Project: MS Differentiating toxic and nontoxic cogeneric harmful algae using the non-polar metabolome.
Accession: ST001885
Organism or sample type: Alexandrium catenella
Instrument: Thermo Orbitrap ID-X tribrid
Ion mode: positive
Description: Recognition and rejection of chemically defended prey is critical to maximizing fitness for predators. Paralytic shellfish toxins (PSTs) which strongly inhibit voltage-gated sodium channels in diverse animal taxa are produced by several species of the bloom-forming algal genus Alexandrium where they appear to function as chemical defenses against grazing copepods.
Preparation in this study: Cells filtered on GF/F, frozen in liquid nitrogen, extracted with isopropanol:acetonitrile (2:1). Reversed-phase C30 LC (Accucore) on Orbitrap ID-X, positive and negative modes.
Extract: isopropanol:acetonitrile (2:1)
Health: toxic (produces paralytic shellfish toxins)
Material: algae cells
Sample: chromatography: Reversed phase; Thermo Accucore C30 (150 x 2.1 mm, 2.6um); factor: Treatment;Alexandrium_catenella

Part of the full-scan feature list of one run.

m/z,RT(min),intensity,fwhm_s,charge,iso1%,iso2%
459.249,1.15,1.1e6,4,-,-,-
486.266,1.15,7.9e5,4,1,30,-
442.259,1.15,4.9e5,4,1,28,-
474.285,1.15,3.9e5,3,1,31,-
244.264,1.17,4.8e5,4,1,18,-
354.984,1.18,1.4e6,4,1,11,19
623.111,1.18,6.0e5,4,1,15,28
536.007,1.18,4.0e5,3,1,25,22
637.127,1.18,3.7e5,3,1,25,28
432.251,1.19,3.5e6,3,1,22,2
387.193,1.19,1.7e6,3,1,22,-
474.298,1.19,8.7e5,3,1,27,3
662.463,1.19,6.4e5,4,1,46,-
488.313,1.19,6.3e5,3,1,31,-
327.008,1.19,3.8e5,4,1,9,34
846.615,1.20,5.1e5,5,1,45,12
802.589,1.20,5.0e5,5,1,50,12
758.563,1.20,4.4e5,6,1,38,-
332.316,1.20,4.0e5,3,1,20,-
934.667,1.21,3.6e5,4,1,48,-
890.641,1.22,4.2e5,5,1,44,18
578.369,1.22,3.7e5,5,1,40,-
695.325,1.23,8.9e5,3,1,39,8
958.552,1.23,4.4e5,8,1,48,18
217.159,1.23,3.6e5,3,1,17,-
1069.716,1.24,4.9e5,4,1,61,24
1086.743,1.24,3.6e5,4,1,71,28
508.327,1.25,3.1e6,3,1,30,4
724.442,1.25,8.8e5,6,1,45,12
244.264,1.25,5.1e5,3,-,-,-
437.193,1.26,1.0e6,7,-,-,-
503.312,1.26,5.1e5,3,-,-,-
696.411,1.26,4.1e5,5,1,50,-
271.144,1.27,6.5e5,3,1,21,-
361.342,1.27,4.3e5,3,1,24,-
720.417,1.32,4.9e5,3,1,36,-
460.327,1.32,4.1e5,4,1,26,-
697.341,1.33,1.2e6,3,1,42,7
552.411,1.33,4.2e5,4,1,31,-
508.384,1.34,4.5e5,4,1,32,-
304.140,1.34,4.4e5,3,1,13,8
304.300,1.34,1.5e6,3,1,22,3
958.552,1.34,5.9e5,3,1,56,20
510.343,1.34,5.5e5,3,1,30,-
464.358,1.34,4.4e5,4,1,24,-
354.984,1.35,5.3e5,4,1,9,14
297.326,1.41,3.7e6,3,1,21,2
492.353,1.41,2.8e6,3,1,27,3
511.290,1.43,7.0e5,3,1,29,-
288.253,1.43,6.0e5,3,1,22,-
458.288,1.43,5.8e5,3,1,25,-
500.335,1.43,5.3e5,3,1,27,-
536.358,1.43,3.6e5,3,-,-,-
556.348,1.44,3.8e6,3,1,33,7
349.237,1.44,2.7e6,3,1,24,-
1043.555,1.44,1.1e6,3,1,52,23
257.190,1.44,8.3e5,3,1,20,-
493.280,1.44,7.0e5,4,1,34,-
1053.722,1.45,1.1e6,4,1,62,26
664.385,1.45,6.6e5,4,1,47,8
354.984,1.45,4.9e5,2,1,10,19
629.347,1.45,4.7e5,4,1,41,8
484.325,1.45,4.5e5,3,1,15,-
692.416,1.46,2.1e6,4,1,43,10
422.328,1.46,4.0e5,4,1,24,-
371.327,1.47,5.8e5,3,1,20,-
498.364,1.47,3.8e5,3,1,26,-
718.401,1.50,2.3e6,3,1,36,9
506.369,1.50,1.5e6,4,1,31,3
724.442,1.51,5.1e5,8,1,53,-
536.358,1.52,1.6e6,4,1,31,5
332.331,1.52,6.7e5,3,-,-,-
398.326,1.52,3.5e5,3,1,31,-
388.212,1.53,1.4e6,3,1,26,-
530.332,1.54,2.6e6,3,1,30,6
535.288,1.54,8.3e5,3,1,32,-
558.364,1.54,4.8e5,3,1,31,-
752.473,1.54,4.7e5,6,1,42,-
512.358,1.55,6.4e5,3,1,26,-
351.253,1.55,5.4e5,4,1,24,-
267.172,1.56,7.8e5,3,1,11,-
644.385,1.56,3.9e5,4,1,27,-
646.326,1.57,5.7e5,3,1,39,-
923.678,1.58,1.1e6,2,1,71,-
945.660,1.58,1.0e6,2,1,52,-
562.359,1.58,7.6e5,3,1,32,-
374.342,1.59,4.0e5,3,1,18,-
476.358,1.59,1.4e6,3,1,35,-
332.331,1.60,1.7e6,3,1,29,-
316.321,1.61,3.0e6,3,1,19,2
692.416,1.61,8.0e5,4,1,47,-
546.364,1.62,1.1e6,5,1,31,-
584.356,1.62,4.8e5,3,1,36,-
1053.722,1.63,1.4e6,4,1,66,25
1056.722,1.63,3.8e5,3,1,25,-
386.290,1.64,2.7e6,3,1,25,-
428.337,1.64,9.0e5,3,1,24,-
708.411,1.64,6.9e5,2,1,42,10
442.353,1.64,6.5e5,2,1,30,-
309.206,1.64,4.7e5,3,1,19,-
928.621,1.64,4.3e5,3,1,46,15
680.379,1.64,3.6e5,4,1,47,-
884.594,1.65,7.4e5,3,1,52,16
472.340,1.65,4.7e5,3,1,28,-
406.280,1.65,3.9e5,3,1,30,-
556.406,1.65,3.6e5,2,1,23,-
840.568,1.66,1.5e6,3,1,45,10
443.288,1.66,3.7e5,3,1,19,-
796.542,1.67,2.3e6,3,1,43,10
421.233,1.67,1.2e6,3,1,22,-
279.159,1.68,4.0e6,4,1,19,1
752.516,1.68,3.0e6,3,1,40,10
301.141,1.68,1.6e6,3,1,17,-
205.086,1.68,1.4e6,3,1,12,-
324.217,1.68,4.7e5,4,-,-,-
150.027,1.68,4.0e5,2,-,-,-
708.489,1.69,3.9e6,3,1,41,11
354.984,1.69,3.4e6,3,1,12,16
704.516,1.69,5.6e5,3,1,31,-
616.463,1.71,2.1e6,3,1,24,-
660.489,1.71,1.0e6,3,1,35,-
568.339,1.71,4.5e5,3,1,29,13
532.384,1.71,2.9e6,3,1,27,6
584.356,1.71,2.9e6,3,1,41,6
556.348,1.72,3.4e6,3,1,33,5
488.358,1.72,1.9e6,4,1,34,-
467.302,1.72,6.7e5,3,1,28,-
377.269,1.72,5.5e5,3,1,25,-
646.395,1.72,3.7e5,7,1,41,-
512.416,1.73,9.6e5,4,1,24,-
561.304,1.73,8.2e5,3,1,31,-
680.379,1.73,4.6e5,7,1,46,-
489.340,1.73,4.1e5,3,-,-,-
472.363,1.73,3.9e5,4,1,33,-
468.389,1.74,2.8e6,3,1,27,-
495.333,1.74,1.1e6,3,1,39,-
423.332,1.74,7.4e5,3,1,23,-
445.314,1.74,6.6e5,3,1,28,-
598.395,1.74,6.2e5,6,-,-,-
379.305,1.75,3.1e6,3,1,26,-
401.287,1.75,1.5e6,3,1,14,-
466.410,1.75,8.2e5,3,1,23,-
560.379,1.75,5.2e5,4,1,33,-
357.261,1.76,1.1e6,3,1,19,-
422.384,1.76,1.0e6,3,1,23,-
444.332,1.76,9.8e5,5,1,29,-
713.282,1.76,3.7e5,3,1,50,-
326.355,1.76,3.5e5,3,-,-,-
336.311,1.77,4.1e6,3,1,18,-
291.253,1.77,3.0e6,3,1,19,-
308.280,1.77,1.3e6,3,1,18,-
313.235,1.77,5.8e5,3,1,29,-
664.384,1.79,1.0e6,11,1,36,10
692.416,1.80,2.3e6,7,1,46,13
708.411,1.81,7.4e5,6,1,59,13
414.183,1.81,4.5e5,4,-,-,-
476.358,1.81,4.0e5,4,-,-,-
546.374,1.82,4.1e5,3,2,42,-
612.411,1.83,3.2e6,4,1,32,6
544.363,1.83,6.9e5,3,1,37,-
524.361,1.83,3.6e5,4,2,69,-
702.500,1.83,5.6e5,3,1,36,-
986.662,1.83,4.7e5,3,1,50,11
502.348,1.83,4.1e5,4,2,52,-
658.474,1.84,1.0e6,3,1,31,-
326.378,1.84,8.1e5,3,1,21,-
942.636,1.84,5.9e5,4,1,57,20
564.390,1.84,3.9e5,3,1,36,-
403.233,1.85,1.4e6,3,1,24,-
425.215,1.85,9.2e5,3,1,24,-
898.610,1.85,9.2e5,4,1,47,16
490.338,1.85,8.8e5,3,1,27,-
679.276,1.85,6.3e5,3,1,40,-
504.353,1.85,3.7e5,3,1,28,-
614.447,1.86,1.6e6,3,1,34,6
854.584,1.86,1.4e6,4,1,46,13
284.331,1.86,1.2e6,3,1,20,-
520.384,1.86,7.7e5,3,1,28,-
570.421,1.87,2.2e6,3,1,32,6
810.558,1.87,1.9e6,3,1,45,14
360.362,1.87,4.8e5,3,-,-,-
526.395,1.88,2.7e6,3,1,28,5
766.531,1.88,2.3e6,4,1,44,10
554.426,1.88,3.6e5,3,1,27,-
722.505,1.89,2.5e6,4,1,38,10
620.437,1.89,3.7e5,3,1,38,-
510.400,1.89,3.6e5,4,1,42,-
482.369,1.90,1.4e6,3,1,27,-
512.356,1.90,8.1e5,3,1,27,-
395.277,1.90,5.9e5,4,1,17,-
556.442,1.90,5.4e5,6,-,-,-
600.468,1.90,4.8e5,4,-,-,-
466.374,1.90,4.3e5,5,1,25,-
678.479,1.91,2.8e6,3,1,38,8
641.188,1.91,2.2e6,3,1,42,16
712.442,1.91,1.4e6,5,1,47,13
626.426,1.91,7.5e5,4,1,42,-
418.353,1.91,6.6e5,5,1,26,-
422.348,1.91,4.5e5,3,1,32,-
701.246,1.91,3.9e5,3,1,46,-
